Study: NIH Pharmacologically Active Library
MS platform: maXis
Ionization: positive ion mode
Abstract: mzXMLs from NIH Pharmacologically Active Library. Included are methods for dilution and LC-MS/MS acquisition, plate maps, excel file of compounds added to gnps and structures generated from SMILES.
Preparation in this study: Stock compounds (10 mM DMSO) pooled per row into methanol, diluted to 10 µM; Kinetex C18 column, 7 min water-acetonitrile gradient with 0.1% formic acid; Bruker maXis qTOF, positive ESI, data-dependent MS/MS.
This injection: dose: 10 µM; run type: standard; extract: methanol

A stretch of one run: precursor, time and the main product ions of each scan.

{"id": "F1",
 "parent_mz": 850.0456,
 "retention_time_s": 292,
 "mz_values": [153.992, 175.989, 217.995, 233.906, 337.949, 359.945, 401.813, 422.286, 462.141, 491.945, 502.008, 536.116, 543.952, 544.768, 544.972, 563.950, 602.202, 627.982, 634.613, 696.005, 721.608, 737.677, 756.395, 771.202, 807.992, 808.638, 808.992, 809.978],
 "intensity_values": [14, 16, 14, 11, 16, 24, 14, 14, 16, 11, 13, 13, 22, 14, 16, 12, 12, 15, 17, 14, 18, 12, 16, 13, 100, 13, 12, 12]}

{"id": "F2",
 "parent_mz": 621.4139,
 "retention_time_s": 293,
 "mz_values": [129.043, 149.136, 204.033, 238.909, 259.064, 273.163, 278.914, 295.086, 300.910, 306.194, 313.210, 326.860, 333.700, 340.221, 341.249, 341.860, 354.112, 357.118, 367.872, 373.705, 374.001, 393.222, 414.806, 435.293, 473.060, 522.971, 584.748, 621.417],
 "intensity_values": [14, 14, 12, 14, 9, 9, 10, 13, 13, 11, 11, 10, 9, 12, 12, 15, 10, 11, 12, 11, 14, 14, 12, 10, 10, 13, 11, 100]}

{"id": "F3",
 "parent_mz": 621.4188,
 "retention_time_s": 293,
 "mz_values": [155.076, 163.007, 207.032, 222.052, 240.944, 255.164, 258.037, 269.920, 323.784, 326.828, 353.902, 362.828, 396.286, 418.080, 429.284, 438.129, 463.310, 478.991, 488.332, 515.222, 529.047, 535.190, 537.195, 551.043, 555.425, 566.616, 619.220, 621.416],
 "intensity_values": [5, 4, 4, 4, 3, 3, 5, 4, 3, 3, 3, 4, 3, 4, 4, 4, 3, 4, 3, 3, 4, 4, 4, 3, 3, 4, 3, 100]}

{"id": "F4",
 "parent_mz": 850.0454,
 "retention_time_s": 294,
 "mz_values": [154.997, 158.967, 239.793, 288.910, 345.998, 359.937, 367.235, 371.024, 379.968, 431.816, 451.930, 513.069, 523.957, 543.960, 544.954, 563.957, 580.611, 600.747, 602.334, 612.020, 651.855, 675.964, 689.974, 695.976, 703.222, 808.003, 809.002, 809.984],
 "intensity_values": [29, 23, 18, 25, 25, 22, 18, 19, 21, 24, 19, 21, 23, 39, 21, 19, 18, 19, 24, 22, 26, 27, 18, 26, 19, 100, 47, 21]}

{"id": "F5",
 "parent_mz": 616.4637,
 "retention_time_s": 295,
 "mz_values": [226.900, 245.080, 313.192, 315.104, 318.008, 327.108, 329.228, 331.207, 333.187, 360.347, 362.979, 363.188, 368.097, 373.094, 389.301, 395.253, 398.918, 400.868, 419.045, 442.854, 506.079, 510.067, 515.231, 517.782, 531.219, 582.118, 586.192, 612.261],
 "intensity_values": [60, 100, 75, 58, 70, 63, 43, 95, 45, 32, 55, 70, 48, 85, 52, 57, 63, 48, 55, 55, 55, 65, 57, 47, 55, 33, 78, 62]}

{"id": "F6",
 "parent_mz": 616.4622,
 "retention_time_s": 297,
 "mz_values": [117.092, 151.969, 167.021, 178.153, 207.103, 244.074, 270.944, 298.814, 305.077, 317.011, 329.127, 337.100, 354.089, 377.207, 423.096, 453.988, 459.036, 460.824, 472.025, 484.272, 495.106, 499.038, 512.776, 545.042, 548.761, 556.189, 586.631, 613.216],
 "intensity_values": [73, 58, 67, 75, 56, 69, 82, 60, 73, 73, 91, 53, 82, 44, 45, 62, 44, 100, 44, 80, 53, 69, 38, 40, 65, 71, 80, 62]}

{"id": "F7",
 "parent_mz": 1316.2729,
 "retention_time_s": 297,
 "mz_values": [95.931, 107.961, 189.052, 395.268, 396.179, 396.270, 397.289, 398.321, 413.253, 413.927, 456.838, 520.012, 607.802, 653.233, 698.206, 729.370, 733.967, 877.815, 878.688, 896.357, 907.091, 943.994, 944.991, 959.874, 962.058, 962.243, 1003.977, 1136.774],
 "intensity_values": [33, 39, 37, 100, 33, 44, 42, 40, 52, 45, 43, 57, 37, 40, 62, 53, 43, 39, 40, 45, 39, 50, 48, 58, 40, 37, 48, 40]}

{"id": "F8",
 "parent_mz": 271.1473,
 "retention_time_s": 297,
 "mz_values": [58.996, 80.921, 95.042, 95.059, 117.069, 119.089, 120.999, 131.069, 132.056, 138.971, 147.114, 147.142, 151.812, 159.018, 160.088, 161.124, 170.044, 185.121, 196.111, 198.132, 219.052, 226.160, 230.119, 267.047],
 "intensity_values": [21, 29, 32, 40, 35, 52, 37, 14, 46, 31, 100, 40, 40, 81, 37, 18, 19, 30, 33, 33, 29, 41, 42, 23]}

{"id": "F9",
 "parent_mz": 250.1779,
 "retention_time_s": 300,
 "mz_values": [106.068, 120.083, 138.964, 148.995, 162.121, 163.126, 176.139, 198.939, 199.144, 204.169, 218.110, 248.240],
 "intensity_values": [59, 42, 41, 11, 28, 41, 28, 31, 15, 26, 39, 100]}

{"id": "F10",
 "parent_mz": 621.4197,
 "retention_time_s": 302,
 "mz_values": [207.891, 217.082, 226.951, 265.102, 274.876, 279.070, 287.117, 314.204, 317.139, 319.845, 334.169, 359.235, 383.128, 411.380, 412.095, 414.008, 429.144, 429.272, 438.821, 451.122, 465.051, 492.016, 497.829, 539.980, 575.238, 619.391, 619.472, 621.417],
 "intensity_values": [15, 15, 19, 18, 18, 15, 23, 18, 24, 25, 17, 15, 19, 15, 20, 22, 15, 17, 19, 26, 18, 23, 16, 17, 20, 47, 16, 100]}

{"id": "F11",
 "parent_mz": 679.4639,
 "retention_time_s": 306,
 "mz_values": [151.085, 191.096, 201.066, 207.081, 242.956, 263.123, 268.124, 339.858, 374.906, 385.024, 412.155, 441.305, 445.841, 461.111, 465.570, 469.405, 475.196, 479.771, 498.020, 504.826, 525.040, 529.226, 529.789, 570.541, 607.621, 639.954, 674.907, 679.461],
 "intensity_values": [38, 9, 36, 21, 39, 32, 34, 34, 22, 26, 19, 24, 22, 28, 40, 26, 18, 40, 31, 24, 28, 22, 22, 13, 21, 16, 45, 100]}

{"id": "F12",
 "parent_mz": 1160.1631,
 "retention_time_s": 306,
 "mz_values": [111.041, 196.098, 237.174, 239.123, 239.161, 240.163, 241.061, 245.080, 261.102, 286.109, 286.985, 296.103, 311.149, 544.810, 626.760, 694.724, 729.585, 739.911, 741.709, 753.229, 756.696, 789.018, 867.919, 870.196, 877.945, 919.078, 924.159, 944.003],
 "intensity_values": [20, 25, 16, 20, 100, 40, 20, 18, 26, 21, 16, 23, 20, 19, 16, 17, 17, 19, 18, 17, 18, 16, 21, 21, 19, 23, 25, 39]}

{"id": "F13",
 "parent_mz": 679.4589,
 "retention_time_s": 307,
 "mz_values": [129.104, 192.944, 275.114, 288.156, 294.895, 304.136, 315.147, 319.194, 329.134, 376.009, 382.891, 394.007, 407.940, 410.182, 466.847, 470.703, 493.018, 494.748, 517.397, 541.276, 545.855, 646.718, 651.154, 652.618, 657.957, 674.586, 677.842, 679.458],
 "intensity_values": [8, 8, 7, 10, 6, 6, 7, 6, 6, 6, 6, 6, 8, 7, 7, 6, 7, 8, 7, 7, 6, 8, 6, 7, 6, 6, 6, 100]}

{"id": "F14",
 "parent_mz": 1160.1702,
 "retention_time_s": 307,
 "mz_values": [151.104, 155.076, 161.026, 232.933, 237.098, 237.125, 237.147, 237.180, 239.164, 240.169, 242.150, 245.968, 584.820, 619.804, 788.990, 808.797, 827.973, 853.061, 855.946, 881.180, 891.543, 913.835, 943.982, 944.942, 946.004, 992.677, 1037.019, 1077.764],
 "intensity_values": [15, 16, 19, 15, 17, 16, 23, 17, 100, 16, 15, 23, 16, 16, 15, 17, 18, 21, 15, 22, 20, 21, 52, 15, 24, 17, 17, 22]}

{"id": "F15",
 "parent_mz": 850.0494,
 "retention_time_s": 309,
 "mz_values": [155.982, 161.039, 190.151, 240.919, 259.943, 300.937, 307.170, 320.918, 347.993, 436.947, 437.184, 447.077, 465.802, 471.952, 482.937, 483.375, 541.030, 543.939, 565.934, 626.556, 636.976, 695.532, 746.601, 807.761, 808.000, 808.107, 809.006, 810.010],
 "intensity_values": [14, 20, 13, 16, 13, 15, 15, 14, 14, 14, 14, 14, 13, 18, 13, 15, 15, 17, 15, 13, 17, 13, 15, 19, 100, 14, 27, 13]}

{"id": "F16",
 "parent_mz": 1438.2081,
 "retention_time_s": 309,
 "mz_values": [335.925, 517.058, 517.198, 519.203, 535.211, 536.208, 629.799, 641.848, 730.887, 734.448, 781.750, 848.828, 876.831, 898.659, 912.182, 943.383, 943.996, 945.004, 945.982, 973.948, 986.041, 1032.646, 1097.475, 1148.764, 1153.342, 1164.882, 1208.174, 1232.788],
 "intensity_values": [27, 18, 69, 22, 19, 18, 19, 24, 23, 19, 25, 19, 19, 26, 19, 23, 100, 85, 22, 20, 20, 22, 36, 26, 20, 18, 18, 22]}

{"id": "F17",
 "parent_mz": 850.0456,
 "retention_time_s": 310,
 "mz_values": [116.035, 135.979, 147.118, 173.996, 175.992, 227.978, 250.915, 293.178, 348.970, 390.251, 422.887, 431.931, 437.193, 438.197, 444.807, 466.885, 502.896, 507.176, 553.040, 563.972, 582.699, 655.991, 675.974, 676.992, 678.936, 705.150, 807.993, 809.000],
 "intensity_values": [13, 13, 15, 22, 14, 14, 16, 16, 14, 13, 13, 15, 17, 18, 13, 13, 13, 17, 15, 20, 13, 14, 40, 14, 13, 13, 100, 31]}

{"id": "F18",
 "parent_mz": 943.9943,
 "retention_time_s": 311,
 "mz_values": [117.028, 135.011, 253.812, 297.042, 353.165, 358.892, 387.963, 398.894, 416.990, 419.338, 423.854, 437.180, 453.162, 499.007, 533.203, 552.277, 561.865, 564.997, 576.757, 581.887, 619.110, 655.173, 665.653, 696.152, 710.859, 753.354, 758.049, 944.005],
 "intensity_values": [34, 42, 30, 45, 43, 46, 38, 35, 32, 38, 36, 30, 29, 28, 34, 29, 37, 28, 39, 32, 31, 31, 29, 33, 42, 51, 28, 100]}

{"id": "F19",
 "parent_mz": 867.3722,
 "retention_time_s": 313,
 "mz_values": [82.921, 138.955, 229.890, 249.955, 288.085, 297.337, 411.792, 437.196, 438.199, 453.168, 454.169, 455.171, 456.165, 457.167, 550.796, 607.126],
 "intensity_values": [4, 4, 5, 6, 4, 4, 5, 7, 5, 100, 33, 17, 6, 8, 5, 4]}

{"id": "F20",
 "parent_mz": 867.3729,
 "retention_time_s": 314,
 "mz_values": [111.882, 389.014, 437.195, 452.327, 453.166, 454.171, 454.240, 455.024, 455.166, 456.158, 457.123, 471.261, 554.248, 680.846, 731.403],
 "intensity_values": [4, 4, 8, 6, 100, 24, 5, 5, 17, 6, 4, 6, 4, 4, 5]}

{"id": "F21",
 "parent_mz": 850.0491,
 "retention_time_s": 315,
 "mz_values": [175.989, 247.889, 283.141, 297.677, 339.983, 345.066, 355.135, 359.956, 388.971, 437.195, 438.198, 514.301, 524.812, 531.894, 543.954, 563.973, 569.824, 608.642, 647.058, 650.556, 655.978, 675.972, 693.999, 756.630, 799.845, 808.009, 809.004, 810.028],
 "intensity_values": [28, 16, 16, 19, 16, 19, 18, 16, 16, 55, 31, 15, 19, 23, 17, 33, 15, 15, 15, 16, 28, 21, 20, 15, 16, 100, 36, 16]}

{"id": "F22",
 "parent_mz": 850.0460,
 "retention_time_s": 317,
 "mz_values": [151.991, 206.240, 288.008, 295.131, 329.189, 344.981, 370.975, 420.154, 420.725, 423.903, 431.952, 432.954, 437.188, 458.039, 493.155, 499.937, 536.190, 543.971, 544.996, 548.654, 564.978, 666.367, 675.990, 685.804, 693.974, 712.999, 807.997, 809.009],
 "intensity_values": [17, 15, 17, 18, 19, 17, 20, 15, 21, 18, 25, 15, 29, 15, 27, 16, 18, 21, 16, 23, 19, 15, 21, 18, 16, 20, 100, 39]}

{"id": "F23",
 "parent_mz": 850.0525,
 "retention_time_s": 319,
 "mz_values": [124.086, 155.985, 186.027, 186.119, 190.893, 244.939, 248.914, 254.967, 257.950, 277.821, 290.001, 328.968, 422.180, 429.948, 451.134, 451.959, 544.931, 552.034, 553.176, 563.957, 655.947, 657.970, 664.765, 675.973, 693.982, 697.786, 807.996, 809.008],
 "intensity_values": [23, 16, 15, 17, 14, 14, 16, 14, 22, 21, 15, 15, 15, 16, 15, 17, 17, 15, 14, 17, 17, 14, 16, 33, 14, 15, 100, 32]}

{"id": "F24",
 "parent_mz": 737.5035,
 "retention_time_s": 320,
 "mz_values": [91.039, 119.885, 125.094, 127.076, 177.079, 273.107, 291.154, 296.743, 299.927, 310.889, 322.149, 333.100, 335.753, 350.194, 354.925, 361.918, 414.855, 417.181, 419.086, 456.813, 486.271, 495.935, 610.253, 651.367, 692.172, 714.418, 735.510, 737.499],
 "intensity_values": [17, 16, 14, 16, 17, 20, 11, 14, 16, 12, 12, 16, 14, 12, 14, 14, 13, 17, 13, 14, 13, 12, 16, 12, 18, 13, 17, 100]}

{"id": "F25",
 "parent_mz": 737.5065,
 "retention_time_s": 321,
 "mz_values": [136.991, 198.968, 246.124, 269.178, 274.787, 381.032, 383.846, 415.127, 424.243, 428.439, 437.192, 437.284, 438.183, 441.134, 444.967, 451.337, 452.823, 501.183, 518.267, 582.987, 585.234, 593.414, 634.327, 640.402, 661.500, 670.849, 672.433, 737.501],
 "intensity_values": [10, 8, 13, 15, 10, 8, 14, 8, 12, 13, 12, 11, 12, 8, 8, 10, 10, 7, 9, 9, 10, 13, 13, 10, 8, 8, 9, 100]}

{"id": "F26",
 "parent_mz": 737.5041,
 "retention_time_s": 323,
 "mz_values": [209.848, 233.036, 270.882, 299.128, 325.193, 331.207, 358.214, 389.819, 396.156, 411.437, 431.055, 437.192, 438.193, 440.858, 446.034, 516.148, 517.737, 525.455, 542.272, 544.155, 579.034, 585.990, 702.541, 706.615, 722.688, 733.951, 735.500, 737.500],
 "intensity_values": [4, 7, 7, 4, 5, 6, 5, 4, 5, 6, 5, 10, 7, 7, 5, 4, 5, 5, 9, 5, 5, 5, 6, 4, 4, 5, 5, 100]}

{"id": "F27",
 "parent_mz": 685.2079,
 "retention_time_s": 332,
 "mz_values": [80.023, 94.943, 107.965, 158.979, 173.089, 176.005, 181.966, 186.125, 216.116, 265.121, 281.910, 298.035, 299.037, 326.130, 330.273, 335.163, 339.070, 353.217, 354.097, 355.103, 355.938, 356.098, 372.109, 412.208, 454.149, 457.098, 484.373, 592.037],
 "intensity_values": [10, 7, 9, 7, 8, 8, 9, 7, 7, 11, 7, 17, 8, 8, 9, 8, 10, 9, 100, 21, 10, 23, 9, 8, 7, 7, 7, 7]}

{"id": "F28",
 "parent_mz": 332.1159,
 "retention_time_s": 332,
 "mz_values": [106.102, 109.105, 117.073, 123.044, 123.123, 126.020, 127.014, 128.016, 136.089, 140.052, 141.022, 149.097, 152.111, 154.017, 156.013, 170.060, 178.092, 179.041, 184.082, 190.802, 212.072, 213.080, 236.026, 246.037, 248.042, 273.052, 276.053, 278.053],
 "intensity_values": [18, 16, 21, 23, 16, 17, 18, 20, 16, 18, 35, 16, 22, 100, 48, 19, 18, 17, 33, 16, 29, 40, 17, 18, 18, 18, 64, 26]}

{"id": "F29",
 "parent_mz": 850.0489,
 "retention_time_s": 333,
 "mz_values": [133.000, 133.977, 226.927, 268.917, 324.160, 324.981, 327.987, 372.886, 424.145, 449.960, 459.987, 473.999, 491.358, 524.953, 533.014, 543.951, 563.941, 583.997, 675.959, 675.996, 773.049, 790.075, 804.117, 804.958, 808.000, 809.024, 810.007, 811.028],
 "intensity_values": [16, 12, 14, 14, 11, 13, 12, 13, 13, 14, 13, 14, 11, 14, 11, 14, 11, 14, 17, 21, 14, 18, 14, 12, 100, 20, 12, 13]}

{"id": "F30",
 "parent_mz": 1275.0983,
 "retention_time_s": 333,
 "mz_values": [211.139, 226.951, 250.166, 298.027, 319.184, 333.246, 341.191, 353.113, 354.097, 355.112, 356.099, 357.098, 357.717, 372.114, 382.249, 452.137, 466.498, 613.788, 780.076, 861.703, 898.635, 934.777, 944.002, 945.010, 945.992, 986.216, 998.756, 1027.523],
 "intensity_values": [24, 19, 19, 20, 21, 26, 18, 23, 100, 20, 27, 40, 18, 21, 22, 17, 17, 17, 17, 19, 17, 19, 88, 30, 36, 24, 17, 17]}

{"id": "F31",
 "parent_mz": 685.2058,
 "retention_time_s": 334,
 "mz_values": [136.003, 167.139, 176.994, 204.258, 216.025, 247.028, 274.913, 278.147, 287.073, 298.029, 299.038, 300.023, 311.985, 313.196, 349.238, 354.098, 355.094, 356.107, 357.100, 372.103, 383.986, 389.992, 441.305, 483.843, 521.325, 534.988, 560.941, 595.704],
 "intensity_values": [21, 12, 19, 16, 24, 12, 16, 13, 20, 25, 14, 12, 18, 15, 14, 100, 43, 30, 14, 15, 13, 15, 12, 16, 13, 13, 17, 13]}

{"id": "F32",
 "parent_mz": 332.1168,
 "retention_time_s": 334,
 "mz_values": [86.084, 98.996, 100.872, 100.995, 120.876, 123.042, 126.017, 129.004, 129.976, 137.098, 139.081, 141.018, 143.015, 144.834, 154.018, 155.020, 156.016, 167.036, 199.147, 202.110, 211.101, 212.064, 213.077, 216.968, 242.061, 252.093, 276.053, 311.297],
 "intensity_values": [34, 28, 32, 29, 28, 52, 27, 32, 38, 31, 31, 32, 27, 31, 100, 27, 41, 32, 34, 28, 31, 28, 64, 29, 29, 31, 43, 29]}

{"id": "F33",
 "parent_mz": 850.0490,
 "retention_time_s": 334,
 "mz_values": [191.003, 193.155, 319.952, 327.865, 353.962, 378.945, 406.900, 407.952, 411.924, 433.953, 471.952, 509.375, 563.959, 569.021, 647.265, 655.937, 676.009, 676.965, 693.241, 694.027, 695.985, 805.303, 807.995, 808.076, 808.998, 809.103, 809.994, 811.052],
 "intensity_values": [18, 23, 20, 18, 22, 19, 20, 20, 16, 21, 18, 18, 26, 15, 16, 17, 22, 17, 28, 15, 17, 15, 100, 16, 17, 17, 15, 15]}

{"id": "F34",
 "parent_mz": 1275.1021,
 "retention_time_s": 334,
 "mz_values": [194.066, 205.161, 297.224, 298.044, 300.016, 311.199, 354.098, 355.100, 356.095, 357.111, 367.258, 394.842, 415.017, 479.218, 666.321, 698.738, 785.037, 793.660, 863.218, 873.863, 883.823, 924.631, 944.000, 944.066, 945.004, 955.994, 1014.714, 1035.482],
 "intensity_values": [12, 13, 18, 14, 16, 14, 100, 24, 39, 16, 21, 19, 14, 16, 23, 15, 14, 19, 17, 14, 13, 12, 32, 17, 13, 17, 22, 17]}

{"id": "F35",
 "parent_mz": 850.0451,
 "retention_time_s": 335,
 "mz_values": [155.980, 158.962, 200.005, 259.952, 299.930, 319.931, 348.390, 366.983, 397.222, 440.014, 450.822, 478.247, 500.729, 532.867, 554.830, 563.980, 583.992, 590.702, 593.952, 599.495, 643.816, 675.971, 697.082, 726.513, 731.899, 748.571, 807.995, 810.003],
 "intensity_values": [20, 13, 15, 13, 13, 13, 16, 14, 12, 18, 13, 13, 14, 13, 14, 13, 13, 18, 15, 18, 16, 22, 14, 17, 14, 14, 100, 13]}

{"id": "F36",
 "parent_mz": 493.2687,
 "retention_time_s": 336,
 "mz_values": [99.046, 147.114, 150.142, 181.098, 197.125, 198.138, 211.150, 248.158, 293.236, 314.103, 325.846, 356.263, 359.250, 381.286, 407.474, 412.224, 413.265, 414.268, 415.139, 417.303, 418.302, 419.244, 457.157, 457.292, 457.986, 458.294, 473.194, 493.272],
 "intensity_values": [18, 15, 15, 16, 18, 17, 19, 17, 15, 16, 15, 16, 17, 17, 19, 17, 20, 24, 17, 15, 17, 33, 17, 100, 16, 78, 17, 42]}

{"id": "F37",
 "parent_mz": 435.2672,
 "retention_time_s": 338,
 "mz_values": [94.063, 105.074, 107.084, 131.088, 143.085, 145.103, 146.114, 158.112, 158.992, 159.118, 163.051, 163.147, 171.123, 185.134, 186.133, 197.125, 199.156, 213.166, 224.168, 227.141, 227.181, 239.181, 240.179, 254.200, 255.201, 299.910, 417.260, 419.256],
 "intensity_values": [24, 31, 37, 25, 48, 61, 24, 31, 26, 100, 25, 30, 28, 58, 33, 30, 32, 93, 25, 39, 34, 90, 32, 28, 28, 31, 43, 37]}

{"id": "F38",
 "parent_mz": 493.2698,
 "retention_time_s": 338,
 "mz_values": [86.114, 99.048, 113.905, 145.095, 147.041, 223.061, 235.049, 269.096, 290.988, 301.110, 326.055, 379.119, 413.158, 413.267, 414.259, 417.267, 417.332, 419.260, 429.165, 431.282, 456.256, 457.286, 458.226, 458.293, 462.804, 475.305, 484.237, 491.316],
 "intensity_values": [22, 29, 18, 33, 18, 30, 24, 28, 18, 19, 34, 22, 23, 33, 23, 19, 30, 24, 26, 20, 22, 100, 25, 55, 23, 34, 26, 20]}

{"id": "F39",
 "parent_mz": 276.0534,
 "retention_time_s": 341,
 "mz_values": [47.010, 51.064, 63.073, 109.103, 123.044, 126.016, 129.045, 131.973, 140.123, 142.076, 148.105, 153.065, 154.015, 155.019, 167.067, 168.067, 179.036, 180.916, 181.049, 184.075, 184.113, 196.084, 203.041, 203.942, 218.031, 226.076, 261.141, 274.251],
 "intensity_values": [35, 39, 43, 47, 90, 55, 38, 39, 56, 50, 40, 44, 100, 39, 68, 34, 50, 43, 43, 38, 42, 44, 39, 41, 40, 43, 50, 61]}

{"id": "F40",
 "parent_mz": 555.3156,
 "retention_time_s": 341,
 "mz_values": [123.959, 152.959, 212.912, 216.098, 233.090, 235.094, 235.947, 242.975, 243.133, 256.202, 273.117, 276.019, 286.136, 288.136, 289.151, 290.162, 290.207, 306.027, 307.175, 308.162, 330.208, 356.186, 408.237, 440.277, 443.142, 472.190, 487.325, 498.864],
 "intensity_values": [26, 40, 26, 32, 100, 30, 30, 27, 27, 42, 29, 42, 35, 36, 95, 77, 32, 36, 38, 29, 44, 27, 38, 41, 29, 37, 36, 30]}

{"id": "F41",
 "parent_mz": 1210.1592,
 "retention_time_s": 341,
 "mz_values": [141.813, 179.036, 233.092, 237.913, 253.254, 259.715, 275.190, 288.112, 289.152, 289.269, 290.154, 292.146, 294.147, 307.174, 309.165, 352.219, 376.090, 407.184, 587.764, 649.976, 755.552, 825.397, 883.911, 901.328, 919.300, 943.984, 986.934, 996.040],
 "intensity_values": [8, 12, 6, 6, 10, 7, 7, 9, 100, 6, 28, 6, 9, 6, 6, 15, 7, 6, 11, 6, 7, 6, 6, 7, 8, 9, 7, 6]}

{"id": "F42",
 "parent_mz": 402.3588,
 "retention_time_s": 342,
 "mz_values": [109.107, 116.063, 150.984, 163.971, 193.966, 208.254, 221.080, 239.103, 240.120, 253.165, 254.157, 255.126, 258.209, 261.047, 269.250, 271.872, 273.107, 283.259, 283.302, 284.160, 284.264, 289.143, 297.220, 313.048, 313.125, 317.199, 386.173, 399.303],
 "intensity_values": [15, 22, 18, 17, 20, 16, 16, 18, 19, 21, 21, 20, 24, 15, 16, 20, 19, 100, 23, 13, 17, 17, 19, 13, 18, 18, 16, 16]}

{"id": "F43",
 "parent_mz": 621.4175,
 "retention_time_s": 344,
 "mz_values": [140.989, 155.101, 257.069, 266.929, 277.035, 298.983, 304.904, 317.167, 349.085, 362.816, 369.095, 390.822, 391.306, 400.087, 414.482, 456.846, 471.148, 479.209, 487.325, 489.282, 495.097, 498.171, 504.249, 508.692, 557.993, 595.374, 619.402, 621.413],
 "intensity_values": [36, 32, 30, 26, 33, 19, 20, 23, 26, 20, 18, 28, 17, 34, 21, 17, 24, 24, 28, 20, 26, 21, 29, 15, 18, 17, 17, 100]}

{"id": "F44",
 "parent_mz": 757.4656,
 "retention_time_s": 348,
 "mz_values": [123.121, 175.894, 207.995, 217.047, 227.128, 233.027, 250.183, 275.160, 310.774, 311.163, 315.228, 365.833, 378.220, 390.307, 407.180, 408.193, 413.696, 416.941, 449.297, 466.838, 473.779, 496.910, 501.107, 656.019, 659.234, 666.721, 677.961, 757.464],
 "intensity_values": [15, 13, 14, 17, 18, 24, 13, 13, 15, 22, 16, 13, 13, 13, 19, 17, 16, 16, 13, 19, 17, 15, 17, 13, 15, 16, 13, 100]}

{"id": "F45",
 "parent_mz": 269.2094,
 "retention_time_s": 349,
 "mz_values": [96.007, 98.985, 114.919, 133.069, 156.086, 167.003, 185.129, 197.116, 198.121, 206.969, 210.136, 210.933, 223.124, 238.141, 241.104, 253.083, 254.189],
 "intensity_values": [43, 100, 40, 47, 54, 55, 50, 39, 41, 9, 51, 32, 33, 37, 35, 50, 26]}

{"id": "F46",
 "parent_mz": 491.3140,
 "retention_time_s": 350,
 "mz_values": [117.015, 148.990, 158.117, 179.100, 212.120, 233.155, 242.914, 257.149, 258.159, 259.132, 272.072, 275.152, 277.755, 279.150, 281.161, 300.917, 317.866, 318.026, 328.095, 331.189, 333.136, 345.006, 357.141, 360.931, 380.721, 383.744, 429.259, 454.166],
 "intensity_values": [37, 42, 33, 27, 35, 27, 32, 100, 29, 25, 32, 29, 24, 25, 62, 29, 27, 27, 34, 34, 25, 27, 32, 32, 39, 29, 42, 25]}

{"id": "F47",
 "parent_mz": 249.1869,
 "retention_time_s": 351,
 "mz_values": [115.055, 126.953, 131.088, 133.059, 137.062, 162.139, 188.150, 189.786, 193.019, 193.125, 213.089],
 "intensity_values": [21, 34, 37, 41, 100, 44, 31, 36, 43, 87, 32]}

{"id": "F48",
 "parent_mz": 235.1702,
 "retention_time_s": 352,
 "mz_values": [92.066, 107.086, 115.119, 119.085, 119.141, 120.079, 121.025, 121.069, 123.042, 134.953, 135.073, 138.823, 144.090, 146.116, 146.918, 147.116, 158.100, 163.073, 163.106, 168.943, 177.094, 177.126, 178.121, 179.107, 219.096, 220.099, 235.168],
 "intensity_values": [33, 35, 28, 100, 5, 41, 39, 32, 36, 35, 35, 5, 22, 28, 35, 20, 26, 22, 27, 21, 33, 39, 36, 68, 31, 22, 63]}

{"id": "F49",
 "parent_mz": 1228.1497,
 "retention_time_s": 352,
 "mz_values": [152.195, 180.081, 216.927, 242.079, 254.834, 257.021, 268.737, 307.144, 307.218, 308.144, 309.159, 320.234, 326.162, 431.894, 520.789, 654.088, 698.170, 814.921, 826.913, 841.751, 851.974, 864.732, 940.689, 943.401, 944.011, 944.115, 944.989, 951.291],
 "intensity_values": [10, 12, 11, 12, 14, 14, 11, 100, 17, 56, 11, 14, 15, 11, 11, 14, 12, 11, 13, 12, 12, 11, 13, 11, 18, 12, 16, 13]}

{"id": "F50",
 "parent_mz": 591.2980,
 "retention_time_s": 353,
 "mz_values": [104.944, 107.026, 118.096, 203.065, 203.102, 244.970, 256.906, 265.053, 294.932, 296.181, 305.081, 305.209, 307.144, 308.140, 311.195, 320.088, 325.157, 329.084, 334.198, 353.917, 357.901, 366.861, 377.172, 391.207, 406.815, 416.482, 484.526, 485.122],
 "intensity_values": [11, 11, 11, 10, 14, 12, 19, 9, 7, 11, 9, 9, 100, 19, 8, 10, 10, 9, 9, 10, 10, 14, 8, 12, 14, 13, 14, 10]}

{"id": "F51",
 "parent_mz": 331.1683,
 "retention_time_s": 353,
 "mz_values": [71.066, 77.892, 91.058, 94.043, 106.079, 108.999, 121.067, 123.046, 127.017, 137.014, 149.095, 153.021, 153.048, 156.007, 173.013, 187.014, 201.884, 219.041, 219.877, 220.052, 221.046, 240.263, 241.268, 259.077, 275.104, 276.158, 296.185, 329.232],
 "intensity_values": [18, 19, 17, 18, 23, 17, 33, 19, 48, 21, 45, 20, 16, 18, 15, 31, 15, 100, 16, 20, 15, 21, 15, 17, 31, 18, 15, 15]}
